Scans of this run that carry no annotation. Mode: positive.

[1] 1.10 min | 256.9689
50-100% at m/z 134.956, 178.945.
4-15% at m/z 132.964, 133.960, 135.909, 150.949, 159.919, 160.113, 176.944, 179.995, 186.987, 196.958, 220.988, 256.971.

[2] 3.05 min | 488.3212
50-100% at m/z 413.268.
15-50% at m/z 107.051, 154.984, 168.058, 212.154, 248.177, 275.965, 308.830, 324.217, 344.410, 462.202, 470.283, 473.142, 485.799.

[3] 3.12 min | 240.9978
50-100% at m/z 162.973.
15-50% at m/z 180.984.
4-15% at m/z 105.032, 134.979, 147.000, 155.078, 161.032, 164.972, 174.070, 175.001, 181.986, 199.065, 217.040, 224.107.

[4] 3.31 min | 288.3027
50-100% at m/z 286.312.
15-50% at m/z 119.081, 147.079, 161.061, 161.098, 186.081, 195.110, 201.162, 207.137, 210.129, 245.151, 260.051, 271.169, 286.272.

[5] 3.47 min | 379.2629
50-100% at m/z 133.060, 145.052, 154.058, 171.072, 191.143, 196.028, 228.012, 251.040, 257.132, 269.001, 281.171, 301.214, 309.169, 377.229.

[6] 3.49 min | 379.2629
50-100% at m/z 108.087, 128.946, 181.098, 203.106, 214.919, 220.972, 236.978, 290.924, 292.171, 299.204, 299.924, 306.675, 330.116, 363.170.

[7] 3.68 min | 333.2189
50-100% at m/z 179.961, 257.977, 331.190.
15-50% at m/z 121.996, 167.998, 173.129, 198.179, 222.130, 223.095, 235.122, 239.088, 251.130, 254.065, 287.091.

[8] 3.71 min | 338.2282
50-100% at m/z 125.057, 179.961, 197.972, 274.217.
15-50% at m/z 101.948, 137.096, 183.039, 195.134, 213.146, 257.975, 259.020, 275.978, 295.229, 314.334.

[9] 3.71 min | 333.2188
50-100% at m/z 179.963, 257.973.
15-50% at m/z 91.059, 101.948, 134.102, 134.981, 137.059, 161.098, 175.947, 215.150, 235.070, 255.181, 287.172, 331.185.

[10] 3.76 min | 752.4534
50-100% at m/z 338.210, 437.193.
15-50% at m/z 439.204.
4-15% at m/z 68.933, 101.002, 255.202, 274.210, 275.212, 340.206, 430.210, 433.208, 438.196, 483.273, 693.123.

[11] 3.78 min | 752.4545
50-100% at m/z 338.212, 437.194.
15-50% at m/z 274.214, 339.215, 438.195.
4-15% at m/z 184.102, 275.220, 340.210, 367.259, 439.201, 649.029.
0-4% at m/z 213.835, 441.298, 608.286.

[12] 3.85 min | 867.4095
50-100% at m/z 453.167.
15-50% at m/z 454.172, 455.163.
4-15% at m/z 238.242, 273.148, 290.300, 360.202, 437.197, 438.186, 453.052, 453.266, 676.432, 736.991, 741.975.

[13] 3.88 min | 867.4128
50-100% at m/z 453.167.
15-50% at m/z 454.172, 455.169.
4-15% at m/z 204.061, 206.093, 262.170, 391.097, 438.210, 453.018, 456.210, 525.010, 757.211, 791.171, 865.518.

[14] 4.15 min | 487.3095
50-100% at m/z 123.012, 137.105, 288.929, 323.157, 360.064, 386.961, 389.392, 407.214, 408.072, 413.712, 421.905, 423.730, 452.194, 471.084.

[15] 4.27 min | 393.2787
50-100% at m/z 169.063, 183.102, 218.067, 221.043, 229.213, 233.162, 252.127, 269.157, 293.208, 306.087, 359.807, 373.214, 391.159, 391.211.

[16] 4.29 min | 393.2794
50-100% at m/z 119.088, 133.064, 149.027, 158.976, 247.084, 275.166, 280.200, 291.053, 301.201, 311.176, 317.161, 326.189, 345.168, 391.209.

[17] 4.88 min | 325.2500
50-100% at m/z 98.062, 106.079, 136.970, 143.081, 153.030, 168.943, 185.137, 194.118, 201.004, 203.095, 207.174, 277.096, 283.903, 285.143.

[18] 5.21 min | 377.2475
50-100% at m/z 290.185, 331.185, 359.212, 375.213.
15-50% at m/z 133.064, 134.108, 165.088, 234.159, 262.150, 273.179, 275.160, 275.197, 291.182, 360.225.

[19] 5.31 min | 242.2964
50-100% at m/z 162.972, 179.081, 184.093, 215.248.
15-50% at m/z 107.964, 120.080, 128.961, 158.000, 159.123, 177.020, 179.052, 180.787, 212.156, 240.079.

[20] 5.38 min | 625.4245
50-100% at m/z 220.935, 236.090, 280.072, 287.974, 289.133, 294.211, 301.175, 322.065, 357.201, 394.227, 424.887, 528.278, 544.102, 561.702.

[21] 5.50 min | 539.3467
50-100% at m/z 537.341.
4-15% at m/z 237.085, 238.253, 254.225, 305.062, 307.173, 317.190, 320.153, 332.974, 348.245, 463.312, 498.483, 498.723, 509.896.

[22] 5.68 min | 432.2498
50-100% at m/z 101.002, 175.954, 183.098, 187.151, 213.133, 226.960, 277.152, 301.171, 346.417, 356.129, 373.185, 385.202, 409.180, 430.278.

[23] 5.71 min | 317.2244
50-100% at m/z 191.020, 192.109, 228.104, 253.214, 257.125, 271.220, 301.220, 315.098, 315.152, 315.190, 315.225.
15-50% at m/z 254.092, 270.153, 304.139.

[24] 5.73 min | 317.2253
50-100% at m/z 315.227.
15-50% at m/z 162.972, 165.024, 193.081, 214.927, 217.194, 221.113, 225.224, 233.115, 251.179, 277.825, 281.242, 313.212, 315.110.

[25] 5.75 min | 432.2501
50-100% at m/z 109.100, 130.076, 158.203, 194.017, 197.226, 224.126, 243.132, 281.139, 302.084, 309.178, 342.807, 347.117, 360.171, 396.193.

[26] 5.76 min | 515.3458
50-100% at m/z 145.999, 173.076, 175.032, 203.039, 286.904, 305.097, 369.204, 399.082, 403.171, 421.256, 467.300, 472.776, 504.268, 513.439.

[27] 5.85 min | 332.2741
50-100% at m/z 121.063, 122.066, 138.091, 193.079, 207.096, 249.108, 272.881, 293.055, 313.271.
15-50% at m/z 93.071, 139.095, 149.057, 164.980, 272.001.

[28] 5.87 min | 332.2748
50-100% at m/z 121.064.
15-50% at m/z 138.097, 139.095, 164.078, 177.163, 222.954, 224.097, 233.114, 273.142, 278.897, 289.042, 297.072, 330.173, 330.368.

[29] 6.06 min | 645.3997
50-100% at m/z 152.068, 221.116, 236.968, 270.241, 283.064, 318.198, 337.109, 361.233, 365.132, 391.243, 432.962, 495.178, 594.899, 643.112.

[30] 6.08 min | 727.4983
50-100% at m/z 243.092, 268.953, 269.064, 285.245, 317.219, 341.070, 389.283, 433.264, 485.374, 544.088, 576.916, 583.868, 627.821, 666.913.

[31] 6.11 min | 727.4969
50-100% at m/z 226.945.
15-50% at m/z 129.056, 357.051, 389.260, 418.512, 433.082, 447.140, 458.979, 469.289, 556.803, 641.343, 688.372, 689.349, 725.409.

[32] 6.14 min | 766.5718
50-100% at m/z 361.229.
15-50% at m/z 64.904, 283.074, 291.225, 344.778, 351.175, 371.156, 378.858, 395.199, 430.795, 583.272, 607.253, 667.654, 696.463.

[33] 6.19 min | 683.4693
50-100% at m/z 361.232.
15-50% at m/z 178.171, 185.072, 187.113, 362.238, 363.229, 431.212, 471.332, 487.341, 679.450.
4-15% at m/z 121.098, 203.040, 470.333, 509.307.

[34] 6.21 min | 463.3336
50-100% at m/z 251.132, 269.139.
15-50% at m/z 174.085, 177.162, 195.178, 252.132, 257.145, 270.143, 287.149, 338.243, 347.256, 347.755, 379.245, 395.195.

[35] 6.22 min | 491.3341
50-100% at m/z 257.148.
15-50% at m/z 258.150.
0-4% at m/z 450.319, 488.265.

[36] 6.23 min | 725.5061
50-100% at m/z 257.148.
15-50% at m/z 491.305.
4-15% at m/z 103.990, 205.067, 209.094, 258.152, 361.238, 386.230, 459.968, 469.307, 487.375, 492.306, 559.454, 722.430.

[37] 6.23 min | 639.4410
50-100% at m/z 145.063, 174.082, 243.126, 253.163, 257.144, 361.238, 390.273, 408.090, 459.226, 464.963, 479.237, 538.213, 636.454, 637.315.

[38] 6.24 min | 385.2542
50-100% at m/z 74.031, 109.102, 110.034, 167.080, 171.089, 225.138, 273.144, 306.136, 317.141, 345.122, 349.235, 363.136, 367.215, 383.337.

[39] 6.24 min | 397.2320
50-100% at m/z 361.232.
15-50% at m/z 249.148, 363.251.
4-15% at m/z 129.989, 165.935, 198.105, 235.210, 238.149, 262.149, 267.103, 288.193, 362.240, 364.248, 395.226.

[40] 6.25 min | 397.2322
50-100% at m/z 361.234.
15-50% at m/z 249.144, 251.131, 333.201, 362.237, 363.245.
4-15% at m/z 120.092, 196.090, 245.050, 338.239, 345.249, 349.208, 359.215, 395.192.

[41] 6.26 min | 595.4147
50-100% at m/z 257.146, 361.233, 362.238, 394.115, 509.274.
15-50% at m/z 120.077, 243.126, 271.156, 302.163, 359.217, 363.250, 365.223, 381.199, 593.378.

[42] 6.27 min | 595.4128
50-100% at m/z 361.231.
15-50% at m/z 280.959, 330.155, 331.009, 362.234, 363.249, 364.703, 381.195, 385.206, 445.063, 469.240, 488.721, 509.272, 553.277.

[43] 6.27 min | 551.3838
50-100% at m/z 251.127, 269.139, 338.249, 338.748, 463.303.
15-50% at m/z 153.098, 177.160, 213.180, 287.152, 288.160, 317.222, 341.159, 356.252, 406.227.

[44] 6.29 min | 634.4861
50-100% at m/z 163.109, 165.100, 177.007, 247.203, 272.034, 285.241, 291.245, 361.199, 386.172, 397.202, 407.278, 491.210, 513.196, 551.107.

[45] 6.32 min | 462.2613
50-100% at m/z 209.056, 213.063, 240.078, 247.095, 293.062, 306.179, 355.416, 372.246, 384.768, 393.263, 394.240, 400.494, 435.080, 460.337.

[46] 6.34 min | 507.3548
50-100% at m/z 155.073, 185.126, 226.948, 228.083, 275.108, 299.189, 311.137, 377.159, 421.221, 422.224, 428.942, 441.152, 442.133, 495.564.

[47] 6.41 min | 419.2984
50-100% at m/z 148.082, 166.002, 175.145, 208.105, 214.977, 223.070, 280.165, 293.048, 297.058, 337.942, 359.213, 378.137, 385.232, 386.224.

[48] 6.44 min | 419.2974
50-100% at m/z 156.894, 211.102, 229.181, 265.171, 385.229.
15-50% at m/z 112.055, 219.090, 235.097, 239.151, 307.228, 337.240, 350.899, 369.756, 417.153.

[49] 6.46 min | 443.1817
50-100% at m/z 361.234.
15-50% at m/z 249.143, 251.147, 362.239, 441.159.
4-15% at m/z 166.094, 217.039, 229.157, 293.103, 343.237, 344.228, 363.245, 364.167, 414.272.

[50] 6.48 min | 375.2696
50-100% at m/z 279.154.
15-50% at m/z 153.843, 159.118, 181.089, 235.133, 235.756, 267.184, 288.913, 307.163, 314.245, 319.107, 325.190, 331.179, 373.209.

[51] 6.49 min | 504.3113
50-100% at m/z 46.935, 163.152, 174.085, 216.224, 226.951, 227.119, 242.109, 291.154, 341.177, 434.226, 465.152, 485.355, 502.320, 502.374.

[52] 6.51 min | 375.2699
50-100% at m/z 279.156.
15-50% at m/z 175.108, 221.157, 223.127, 225.141, 244.917, 246.067, 261.140, 267.090, 279.230, 295.165, 345.366, 348.338, 373.204.

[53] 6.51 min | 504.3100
50-100% at m/z 173.978, 207.913, 226.951, 344.098, 363.040, 398.179, 420.183, 424.687, 444.140, 445.063, 461.176, 470.356, 487.397, 502.259.

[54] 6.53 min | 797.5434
50-100% at m/z 469.273, 795.496.
15-50% at m/z 161.093, 211.143, 211.206, 238.217, 385.160, 487.956, 507.256, 538.348, 569.291, 582.423, 699.419, 795.460.

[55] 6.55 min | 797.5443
50-100% at m/z 469.274.
15-50% at m/z 339.202, 470.281, 507.258, 569.282, 570.301, 652.311.
4-15% at m/z 226.954, 303.119, 352.220, 371.185, 591.167, 679.659, 735.294.

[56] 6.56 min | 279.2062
50-100% at m/z 109.098, 110.017, 119.083, 123.119, 131.092, 134.027, 148.196, 149.020, 149.134, 171.060, 202.995, 221.175, 222.043, 277.171.

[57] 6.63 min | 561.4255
50-100% at m/z 407.737.
15-50% at m/z 173.133, 201.080, 247.869, 331.223, 371.062, 379.183, 386.211, 445.290, 452.890, 469.981, 489.812, 512.808, 535.203.

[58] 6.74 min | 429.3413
50-100% at m/z 226.954.
15-50% at m/z 147.050, 167.070, 239.228, 267.164, 284.019, 301.132, 323.162, 340.919, 359.219, 363.248, 390.729, 421.215, 426.263.

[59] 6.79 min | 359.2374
50-100% at m/z 111.044, 155.084, 163.107, 175.105, 193.081, 227.104, 259.209, 277.214, 297.195, 312.283, 313.177, 324.269, 339.341, 341.210.

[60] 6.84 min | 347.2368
50-100% at m/z 221.114, 260.175.
15-50% at m/z 301.177.
4-15% at m/z 125.059, 176.808, 180.118, 209.113, 218.116, 220.142, 231.144, 269.797, 289.213, 302.175, 345.142.

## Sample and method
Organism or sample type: Cyanobacteria
Acquired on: maXis
Preparation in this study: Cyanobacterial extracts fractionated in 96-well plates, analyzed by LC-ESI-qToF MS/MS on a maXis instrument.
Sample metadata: method: LC-ESI-qToF MS/MS, maXis
Study: Cyanobacteria
